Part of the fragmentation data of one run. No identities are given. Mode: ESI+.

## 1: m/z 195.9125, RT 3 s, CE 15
1. 187.2412(100)
2. 193.8755(80)
3. 113.9645(67)
4. 136.9313(67)
5. 108.0635(57)
6. 122.9712(50)
7. 138.9519(45)
8. 156.9738(45)
9. 172.9154(40)
10. 188.0990(40)
11. 171.1796(35)

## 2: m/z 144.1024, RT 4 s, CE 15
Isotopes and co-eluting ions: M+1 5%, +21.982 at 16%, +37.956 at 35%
1. 144.1040(100)
2. 142.1413(21)
3. 104.9554(12)
4. 132.9803(11)

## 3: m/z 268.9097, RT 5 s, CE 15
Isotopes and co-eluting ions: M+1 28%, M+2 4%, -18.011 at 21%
1. 150.9122(100)
2. 253.1278(93)
3. 157.1107(54)
4. 164.9254(43)
5. 210.1256(43)
6. 236.1221(41)
7. 120.9535(39)
8. 210.1606(35)
9. 122.0094(35)
10. 137.0162(32)
11. 206.8475(32)
12. 211.8798(30)
13. 149.9024(28)
14. 182.9361(28)

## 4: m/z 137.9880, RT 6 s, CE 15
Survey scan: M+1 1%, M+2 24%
1. 118.9234(100)
2. 111.5710(64)

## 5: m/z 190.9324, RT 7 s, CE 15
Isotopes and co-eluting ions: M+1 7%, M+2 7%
1. 107.0508(100)
2. 138.0653(48)
3. 101.8755(39)
4. 133.8294(34)
5. 134.9393(33)
6. 137.9721(28)
7. 115.9677(23)

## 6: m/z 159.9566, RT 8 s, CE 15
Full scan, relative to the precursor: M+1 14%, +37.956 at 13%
1. 109.9781(100)
2. 103.0553(56)

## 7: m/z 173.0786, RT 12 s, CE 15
1. 115.9366(100)
2. 100.9297(45)

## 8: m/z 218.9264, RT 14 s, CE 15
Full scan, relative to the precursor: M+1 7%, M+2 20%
1. 151.9229(100)
2. 104.9565(95)
3. 204.0776(74)
4. 197.0155(66)
5. 160.1193(63)
6. 213.9156(61)
7. 136.9321(50)
8. 106.9736(42)
9. 115.0529(39)
10. 139.0602(39)
11. 165.0672(37)

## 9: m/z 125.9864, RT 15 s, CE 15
1. 102.2303(100)
2. 122.3023(69)
3. 110.4577(60)
4. 111.6738(58)

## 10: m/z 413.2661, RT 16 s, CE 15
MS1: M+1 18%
1. 339.8345(100)
2. 206.2344(70)
3. 413.2652(66)
4. 293.8254(64)
5. 162.9303(60)
6. 344.0755(58)
7. 339.7960(43)
8. 328.8109(40)
9. 339.8238(40)
10. 355.8087(40)
11. 296.1368(36)
12. 356.1264(34)
13. 265.8279(28)
14. 311.8398(28)

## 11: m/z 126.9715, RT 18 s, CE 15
1. 116.9948(100)
2. 121.6932(82)
3. 116.8444(71)
4. 104.2986(62)
5. 113.1118(56)
6. 112.2935(47)
7. 115.6969(47)

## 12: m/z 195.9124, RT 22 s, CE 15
1. 179.1632(100)
2. 113.9660(97)
3. 188.1297(94)
4. 176.9333(94)
5. 138.9649(88)
6. 102.0217(81)
7. 133.1357(78)
8. 116.9090(69)
9. 136.0891(69)
10. 118.9198(62)
11. 122.9499(59)
12. 140.9519(56)
13. 124.9168(50)
14. 103.9177(47)

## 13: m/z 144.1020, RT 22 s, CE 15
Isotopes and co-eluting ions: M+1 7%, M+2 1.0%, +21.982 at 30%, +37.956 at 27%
1. 144.0997(100)
2. 115.0529(34)
3. 117.0700(28)
4. 138.0441(17)

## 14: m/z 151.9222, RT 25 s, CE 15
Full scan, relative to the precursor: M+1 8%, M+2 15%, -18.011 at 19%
1. 106.3549(100)
2. 141.3843(64)
3. 132.3831(57)
4. 108.4797(52)
5. 147.0586(52)
6. 146.7806(50)
7. 131.6037(47)
8. 126.3910(44)
9. 111.3438(40)
10. 141.4398(36)

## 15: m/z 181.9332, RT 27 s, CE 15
1. 179.3604(100)
2. 170.1703(90)
3. 132.0659(66)

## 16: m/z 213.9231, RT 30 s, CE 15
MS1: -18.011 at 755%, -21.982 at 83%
1. 132.9035(100)
2. 112.0061(84)
3. 119.9713(84)

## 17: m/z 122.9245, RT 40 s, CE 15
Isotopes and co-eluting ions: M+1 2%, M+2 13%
1. 109.0741(100)

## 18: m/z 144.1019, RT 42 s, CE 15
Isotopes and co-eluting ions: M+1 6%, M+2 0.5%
1. 144.1020(100)
2. 102.0552(2)

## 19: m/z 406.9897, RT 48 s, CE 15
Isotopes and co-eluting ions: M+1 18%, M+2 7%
1. 215.0144(100)
2. 231.0852(96)
3. 232.0880(30)
4. 110.0742(30)
5. 235.1166(20)
6. 154.9650(18)
7. 185.0387(18)
8. 240.0428(17)
9. 145.0238(17)
10. 233.1292(16)
11. 124.9920(15)
12. 176.0912(14)
13. 231.1157(13)
14. 234.1712(13)

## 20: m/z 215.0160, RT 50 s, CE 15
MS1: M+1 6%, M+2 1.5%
1. 107.0743(100)
2. 196.2433(100)
3. 203.0251(87)
4. 166.9648(80)
5. 175.9009(79)
6. 111.0082(74)
7. 179.9146(74)
8. 206.8287(74)
9. 208.0834(71)
10. 162.8382(67)
11. 113.0353(66)
12. 158.0783(64)
13. 166.1345(60)
14. 107.0109(57)

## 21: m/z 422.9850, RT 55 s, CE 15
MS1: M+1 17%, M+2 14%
1. 124.9915(100)
2. 140.9646(69)
3. 168.9810(48)
4. 130.9783(43)
5. 114.9485(41)
6. 156.9594(34)
7. 150.9720(33)
8. 132.9569(32)
9. 184.9559(28)
10. 212.9487(26)
11. 182.9366(26)
12. 138.9469(24)
13. 227.9739(23)
14. 168.9581(20)

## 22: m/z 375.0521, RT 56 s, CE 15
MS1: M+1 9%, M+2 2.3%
1. 201.9570(100)
2. 375.0511(76)
3. 132.9712(59)
4. 169.0424(56)
5. 199.0225(55)
6. 214.8876(55)
7. 182.0149(49)
8. 181.0973(47)
9. 114.9705(45)
10. 231.0478(43)
11. 155.9732(38)
12. 199.0571(37)
13. 239.0112(36)
14. 224.9138(35)

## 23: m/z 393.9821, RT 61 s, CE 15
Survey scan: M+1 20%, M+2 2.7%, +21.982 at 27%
1. 256.0115(100)
2. 110.0599(76)
3. 118.9961(72)
4. 112.9647(65)
5. 129.9737(63)
6. 114.9962(63)
7. 201.9561(61)
8. 225.9527(61)
9. 361.0623(61)
10. 208.8412(57)
11. 130.9814(56)
12. 221.9558(56)
13. 101.9786(53)
14. 123.9616(52)

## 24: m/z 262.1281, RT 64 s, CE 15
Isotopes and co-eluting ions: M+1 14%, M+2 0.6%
1. 105.9990(100)
2. 136.0760(95)
3. 110.9558(81)
4. 180.9590(72)
5. 199.9500(69)
6. 166.1739(58)
7. 198.9793(58)
8. 159.0928(57)
9. 262.1271(54)
10. 123.0289(48)
11. 236.0805(48)
12. 249.1442(48)
13. 149.0477(45)
14. 101.9753(43)

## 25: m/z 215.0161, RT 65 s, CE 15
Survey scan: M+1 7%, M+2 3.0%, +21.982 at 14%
1. 136.9317(100)
2. 182.0573(77)
3. 153.1810(73)
4. 118.9215(65)
5. 168.9813(58)
6. 139.0038(53)
7. 203.0732(40)
8. 109.1125(36)
9. 154.8288(34)
10. 182.2107(32)
11. 133.9252(31)
12. 119.0480(30)
13. 140.9926(26)
14. 160.1960(26)

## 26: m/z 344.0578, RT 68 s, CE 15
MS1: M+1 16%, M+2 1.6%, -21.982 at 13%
1. 344.0572(100)
2. 247.0174(81)
3. 252.9492(62)
4. 284.0378(59)
5. 183.0851(57)
6. 169.0928(53)
7. 150.0560(50)
8. 151.0880(50)
9. 203.9994(47)
10. 122.0579(45)
11. 155.0034(41)
12. 147.9822(38)
13. 170.9151(38)
14. 284.9906(38)

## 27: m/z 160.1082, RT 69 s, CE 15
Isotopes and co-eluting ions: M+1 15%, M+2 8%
1. 106.0621(100)
2. 145.0517(72)
3. 116.0496(66)
4. 118.0666(52)

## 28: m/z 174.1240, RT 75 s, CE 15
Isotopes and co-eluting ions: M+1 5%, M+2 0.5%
1. 130.0643(100)
2. 131.0626(55)
3. 174.1216(41)
4. 131.0889(39)
5. 110.9767(37)
6. 159.0579(29)

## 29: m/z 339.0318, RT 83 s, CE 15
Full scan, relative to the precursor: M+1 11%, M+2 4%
1. 237.0227(100)
2. 224.8370(89)
3. 149.0451(76)
4. 191.0152(58)
5. 149.9107(46)
6. 148.0755(44)
7. 163.0390(44)
8. 147.1115(41)
9. 169.9062(40)
10. 120.9976(38)
11. 116.9857(36)
12. 208.8414(36)
13. 134.1684(35)
14. 193.1077(34)

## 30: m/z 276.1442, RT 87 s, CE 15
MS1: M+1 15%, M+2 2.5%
1. 276.1429(100)
2. 201.0431(40)
3. 108.0453(31)
4. 141.1555(26)
5. 217.0678(24)
6. 121.0176(23)
7. 130.9275(21)
8. 122.0600(20)
9. 133.9809(19)
10. 146.0265(17)
11. 162.9692(17)
12. 202.0177(17)
13. 107.0491(16)
14. 215.9744(16)

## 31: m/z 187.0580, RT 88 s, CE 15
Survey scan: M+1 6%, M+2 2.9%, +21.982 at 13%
1. 143.0601(100)
2. 141.9668(89)
3. 134.0582(76)
4. 149.0452(76)
5. 112.0621(74)
6. 132.0829(68)
7. 107.0729(66)
8. 121.0648(58)
9. 126.0497(52)
10. 136.9935(50)
11. 138.9686(42)
12. 141.0163(39)

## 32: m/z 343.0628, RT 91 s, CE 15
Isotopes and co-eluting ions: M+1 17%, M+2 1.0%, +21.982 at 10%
1. 166.0849(100)
2. 168.0994(32)
3. 126.1087(30)
4. 257.1108(28)
5. 326.1396(26)
6. 343.0651(26)
7. 326.8177(23)
8. 108.9924(21)
9. 127.8646(20)
10. 123.0011(19)
11. 288.9268(19)
12. 201.0008(18)
13. 138.8364(17)
14. 181.0119(17)

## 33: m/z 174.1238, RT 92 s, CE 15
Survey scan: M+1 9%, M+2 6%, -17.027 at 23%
1. 117.0330(100)
2. 104.0514(62)
3. 118.9197(52)
4. 116.0486(41)
5. 129.0139(40)
6. 144.0849(40)
7. 135.1245(31)
8. 123.0005(29)
9. 130.0640(29)
10. 104.0441(23)

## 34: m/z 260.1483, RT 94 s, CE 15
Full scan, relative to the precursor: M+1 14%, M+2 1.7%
1. 260.1485(100)
2. 201.0749(63)
3. 144.1003(62)
4. 113.9626(56)
5. 190.0740(55)
6. 165.0207(53)
7. 233.9394(48)
8. 148.9783(47)
9. 201.0196(47)
10. 160.1143(45)
11. 172.0329(40)
12. 117.0541(40)
13. 225.0434(38)
14. 124.0063(37)

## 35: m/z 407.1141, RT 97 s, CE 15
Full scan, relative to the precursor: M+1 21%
1. 112.0862(100)
2. 212.9661(88)
3. 252.9874(84)
4. 407.1120(76)
5. 220.9968(69)
6. 154.9421(67)
7. 234.1435(63)
8. 205.0202(61)
9. 147.9611(55)
10. 168.0826(53)
11. 219.9839(51)
12. 389.1119(49)
13. 153.9110(47)
14. 156.9591(47)

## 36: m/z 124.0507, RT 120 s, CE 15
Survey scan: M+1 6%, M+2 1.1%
1. 103.5783(100)

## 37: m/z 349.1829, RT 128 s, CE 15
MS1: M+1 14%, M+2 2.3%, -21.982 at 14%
1. 349.1833(100)
2. 177.0548(4)
3. 332.1464(4)
4. 130.0656(4)
5. 154.1227(3)
6. 159.0902(3)
7. 172.8897(3)
8. 243.0455(3)
9. 149.0185(3)
10. 173.0576(3)
11. 253.1163(3)
12. 258.1073(3)
13. 223.9696(3)
14. 167.9188(3)

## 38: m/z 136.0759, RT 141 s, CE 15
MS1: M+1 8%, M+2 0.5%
1. 105.0339(100)

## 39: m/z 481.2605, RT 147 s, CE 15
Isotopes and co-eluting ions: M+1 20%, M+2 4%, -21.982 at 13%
1. 481.2607(100)
2. 309.3672(1)

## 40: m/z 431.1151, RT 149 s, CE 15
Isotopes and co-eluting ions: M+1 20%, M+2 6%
1. 431.1158(100)
2. 107.0482(65)
3. 259.0902(61)
4. 159.1138(49)
5. 227.0399(45)
6. 314.1097(43)
7. 224.9836(42)
8. 136.0076(39)
9. 328.0469(39)
10. 203.1296(37)
11. 254.1662(37)
12. 179.0335(36)
13. 317.1035(36)
14. 226.0120(36)

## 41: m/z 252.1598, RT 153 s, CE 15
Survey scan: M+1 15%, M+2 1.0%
1. 134.1005(100)
2. 164.0733(92)
3. 115.0567(86)
4. 108.0905(85)
5. 146.9881(85)
6. 147.0577(70)
7. 225.0863(68)
8. 149.0275(65)
9. 137.0586(64)
10. 153.0230(63)
11. 142.1086(61)
12. 134.8991(53)
13. 166.0539(51)
14. 167.0355(51)

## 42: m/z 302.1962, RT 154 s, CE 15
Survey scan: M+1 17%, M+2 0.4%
1. 141.0701(100)
2. 146.0575(57)
3. 144.0978(42)
4. 141.0937(38)
5. 174.0900(35)
6. 239.0704(35)
7. 177.0560(34)
8. 129.0691(33)
9. 190.0774(33)
10. 225.0536(33)
11. 262.1429(32)
12. 193.0903(31)
13. 123.8594(30)
14. 139.0320(30)

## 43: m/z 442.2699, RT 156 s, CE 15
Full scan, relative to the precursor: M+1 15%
1. 241.0746(100)
2. 183.1134(80)
3. 211.1071(56)
4. 153.0230(41)
5. 381.1835(39)
6. 335.1962(27)
7. 228.1364(27)
8. 242.0830(25)
9. 267.1577(22)
10. 183.0740(21)
11. 270.1118(21)
12. 194.0839(21)
13. 212.0469(20)
14. 241.1033(20)

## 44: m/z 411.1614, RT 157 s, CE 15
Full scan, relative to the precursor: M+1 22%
1. 235.0970(100)
2. 369.1637(84)
3. 237.1105(80)
4. 123.9979(75)
5. 235.0865(63)
6. 309.1173(58)
7. 167.0402(55)
8. 236.1008(53)
9. 237.0253(52)
10. 133.0681(51)
11. 223.0912(50)
12. 117.0011(47)
13. 190.0888(47)
14. 259.0950(47)

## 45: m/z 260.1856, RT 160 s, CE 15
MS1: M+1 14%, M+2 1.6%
1. 177.1138(100)
2. 201.0583(91)
3. 163.1159(88)
4. 111.0442(82)
5. 141.0304(76)
6. 181.0732(76)
7. 173.0915(66)
8. 203.1048(66)
9. 147.0831(65)
10. 157.1046(62)
11. 203.0837(62)
12. 197.0741(57)
13. 174.1854(54)
14. 191.0813(51)

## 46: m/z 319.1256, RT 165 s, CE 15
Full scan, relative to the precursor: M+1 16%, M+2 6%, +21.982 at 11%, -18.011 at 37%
1. 179.0133(100)
2. 192.1811(64)
3. 146.0972(59)
4. 168.0699(51)
5. 192.9774(51)
6. 276.1617(49)
7. 107.0557(47)
8. 109.0633(44)
9. 131.0477(41)
10. 170.0729(39)
11. 121.0217(38)
12. 122.0577(37)
13. 304.1611(37)
14. 137.0206(36)

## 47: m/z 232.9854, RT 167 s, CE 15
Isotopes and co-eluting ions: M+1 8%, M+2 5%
1. 177.1273(100)
2. 119.0875(25)
3. 107.0488(24)
4. 180.0479(18)
5. 111.0811(17)
6. 171.0232(17)
7. 132.0790(14)
8. 151.9761(14)
9. 129.0720(13)
10. 163.1109(13)
11. 169.1970(13)
12. 228.8496(13)
13. 145.0737(12)
14. 133.0997(12)

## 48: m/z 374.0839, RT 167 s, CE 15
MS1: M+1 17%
1. 374.0834(100)
2. 198.0488(93)
3. 163.0070(87)
4. 141.0244(80)
5. 218.0813(79)
6. 166.1254(64)
7. 200.0946(61)
8. 298.0511(61)
9. 138.0171(59)
10. 165.0957(59)
11. 145.1017(56)
12. 167.0917(56)
13. 129.0711(54)
14. 130.0548(54)

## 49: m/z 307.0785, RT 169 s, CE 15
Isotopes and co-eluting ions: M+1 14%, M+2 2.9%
1. 163.0072(100)
2. 147.9828(86)
3. 147.0129(41)
4. 147.0096(18)
5. 226.9709(18)
6. 148.9866(12)
7. 165.0229(10)
8. 164.0110(6)
9. 165.9933(6)
10. 119.9870(5)
11. 155.0064(5)
12. 220.1147(5)
13. 181.0643(5)
14. 260.1375(5)

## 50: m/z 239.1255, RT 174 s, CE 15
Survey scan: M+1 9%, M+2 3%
1. 115.0535(100)
2. 142.0719(67)
3. 124.9921(60)
4. 170.9217(56)
5. 169.0890(53)
6. 192.0858(53)
7. 193.0867(45)
8. 194.8973(44)
9. 134.0370(43)
10. 147.0850(42)
11. 185.1342(42)
12. 143.9164(40)
13. 157.9666(38)
14. 131.0378(38)

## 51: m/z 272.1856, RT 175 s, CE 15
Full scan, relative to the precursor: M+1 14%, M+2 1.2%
1. 272.1873(100)
2. 213.1123(85)
3. 144.1005(40)
4. 162.9176(40)
5. 150.9132(38)
6. 191.9403(35)
7. 216.0170(33)
8. 131.0503(30)
9. 214.1147(29)
10. 202.2491(25)
11. 255.0692(24)
12. 199.1150(23)
13. 187.8838(22)
14. 221.0844(21)

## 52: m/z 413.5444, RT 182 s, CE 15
1. 133.9816(100)
2. 393.3591(100)
3. 134.0967(90)
4. 295.0894(84)
5. 109.9818(76)
6. 322.1632(65)
7. 193.8037(63)
8. 231.0344(59)
9. 181.9584(57)
10. 255.0650(57)
11. 326.6596(57)
12. 175.0054(56)
13. 154.9817(54)
14. 181.0530(52)

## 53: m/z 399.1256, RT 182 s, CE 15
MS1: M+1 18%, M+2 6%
1. 181.0551(100)
2. 137.1822(92)
3. 261.9597(65)
4. 152.8960(64)
5. 105.0719(60)
6. 223.0972(42)
7. 359.0485(37)
8. 179.0386(36)
9. 181.0906(36)
10. 207.0751(35)
11. 162.0323(34)
12. 168.0840(32)
13. 177.1122(30)
14. 135.0106(28)

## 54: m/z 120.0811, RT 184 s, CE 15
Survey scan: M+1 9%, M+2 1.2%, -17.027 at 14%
1. 103.0520(100)

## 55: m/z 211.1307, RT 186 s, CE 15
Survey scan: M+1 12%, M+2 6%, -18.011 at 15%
1. 152.0352(100)
2. 154.0453(95)
3. 173.9605(77)
4. 117.0524(74)
5. 122.1398(70)
6. 207.9109(67)
7. 129.0712(65)
8. 165.0668(60)
9. 118.0611(58)
10. 167.0599(55)
11. 194.9119(47)
12. 127.0532(44)
13. 141.0688(42)
14. 173.0592(42)

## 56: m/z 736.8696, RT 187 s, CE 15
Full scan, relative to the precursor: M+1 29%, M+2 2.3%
1. 736.8713(100)
2. 544.0153(45)
3. 314.1142(41)
4. 514.7695(41)
5. 355.1779(40)
6. 147.0836(38)
7. 410.2066(37)
8. 609.3655(37)
9. 152.9108(34)
10. 310.0973(34)
11. 450.7283(34)
12. 564.1185(34)
13. 672.3258(33)
14. 616.8076(33)

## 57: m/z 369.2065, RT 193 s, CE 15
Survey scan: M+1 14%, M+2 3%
1. 369.2070(100)
2. 187.0769(72)
3. 176.9678(55)
4. 191.0377(54)
5. 101.0604(50)
6. 108.0790(50)
7. 131.0853(50)
8. 174.0526(50)
9. 230.1642(44)
10. 351.1398(44)
11. 213.1074(36)
12. 196.0866(34)
13. 233.9476(32)
14. 260.0891(32)

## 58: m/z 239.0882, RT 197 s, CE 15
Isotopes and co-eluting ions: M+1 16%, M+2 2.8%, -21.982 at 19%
1. 134.0934(100)
2. 115.0536(96)
3. 182.9834(83)
4. 134.1002(75)
5. 120.0811(74)
6. 150.0475(70)
7. 214.9794(65)
8. 143.0837(57)
9. 201.0401(57)
10. 210.1057(54)
11. 175.1491(52)
12. 205.0300(52)
13. 225.0556(48)
14. 133.9160(46)

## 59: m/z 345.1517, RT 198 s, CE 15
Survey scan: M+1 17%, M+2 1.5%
1. 345.1525(100)
2. 274.1943(8)
3. 128.0614(7)
4. 323.7944(7)
5. 145.1023(6)
6. 263.0368(6)
7. 203.8652(6)
8. 273.2076(6)
9. 193.9883(5)
10. 186.8224(5)
11. 240.8697(5)
12. 273.9069(5)
13. 326.7693(5)
14. 342.1204(5)

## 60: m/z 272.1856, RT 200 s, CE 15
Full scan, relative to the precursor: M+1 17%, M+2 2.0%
1. 191.9372(100)
2. 177.9667(79)
3. 118.9214(73)
4. 174.9693(69)
5. 185.1300(69)
6. 146.0816(65)
7. 176.9612(60)
8. 120.9745(58)
9. 160.9951(55)
10. 108.0204(53)
11. 121.0770(53)
12. 229.0812(48)
13. 110.0589(47)
14. 140.9193(45)

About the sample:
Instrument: Waters SYNAPT G2-S
